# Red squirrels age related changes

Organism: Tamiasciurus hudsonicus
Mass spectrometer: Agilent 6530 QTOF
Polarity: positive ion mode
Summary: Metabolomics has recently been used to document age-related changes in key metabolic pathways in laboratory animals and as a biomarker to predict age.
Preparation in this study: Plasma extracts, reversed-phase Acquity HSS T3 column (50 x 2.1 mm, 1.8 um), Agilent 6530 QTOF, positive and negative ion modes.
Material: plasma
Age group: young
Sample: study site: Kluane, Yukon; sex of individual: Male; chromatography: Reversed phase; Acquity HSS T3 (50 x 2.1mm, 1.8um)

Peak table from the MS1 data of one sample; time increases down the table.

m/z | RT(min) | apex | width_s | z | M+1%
61.008 | 3.60 | 2.7e3 | 5 | - | -
203.030 | 3.60 | 2.5e3 | 5 | - | -
667.197 | 3.64 | 2.5e3 | 6 | - | -
113.524 | 3.65 | 2.8e3 | 8 | - | -
185.010 | 3.66 | 2.9e3 | 5 | - | -
129.055 | 3.66 | 1.2e4 | 7 | - | -
195.123 | 3.66 | 3.8e3 | 8 | - | -
111.044 | 3.67 | 8.6e3 | 7 | 1 | 9
101.061 | 3.67 | 4.6e3 | 7 | - | -
143.071 | 3.67 | 4.1e3 | 8 | - | -
118.080 | 3.67 | 4.0e3 | 4 | - | -
133.081 | 3.67 | 3.2e3 | 7 | - | -
170.058 | 3.67 | 3.1e3 | 6 | - | -
399.213 | 3.67 | 2.9e3 | 4 | - | -
433.165 | 3.67 | 2.7e3 | 7 | 1 | 37
196.098 | 3.68 | 6.4e3 | 7 | - | -
144.080 | 3.68 | 6.1e3 | 7 | - | -
145.079 | 3.68 | 2.2e3 | 8 | - | -
197.128 | 3.68 | 2.1e3 | 4 | - | -
146.061 | 3.69 | 1.3e4 | 7 | - | -
132.084 | 3.69 | 9.7e3 | 6 | - | -
413.179 | 3.69 | 6.6e3 | 6 | 1 | 28
243.055 | 3.69 | 4.3e3 | 9 | - | -
160.090 | 3.69 | 2.3e3 | 6 | - | -
147.063 | 3.70 | 6.3e3 | 8 | 1 | 18
130.065 | 3.70 | 6.0e3 | 8 | - | -
431.170 | 3.70 | 5.0e3 | 7 | 1 | 29
131.066 | 3.70 | 2.7e3 | 8 | - | -
312.131 | 3.75 | 3.3e3 | 8 | - | -
384.116 | 3.76 | 2.4e3 | 5 | 1 | 21
356.135 | 3.82 | 3.2e3 | 4 | - | -
304.176 | 3.83 | 4.5e3 | 8 | - | -
215.096 | 3.84 | 8.3e3 | 5 | 1 | 18
132.101 | 3.84 | 2.8e3 | 92 | - | -
197.127 | 3.87 | 2.3e3 | 5 | - | -
923.009 | 3.88 | 2.4e3 | 6 | - | -
143.035 | 3.88 | 2.1e3 | 8 | - | -
59.050 | 3.89 | 3.6e3 | 6 | 1 | 8
153.053 | 3.91 | 2.2e3 | 8 | - | -
188.126 | 3.92 | 4.3e3 | 6 | - | -
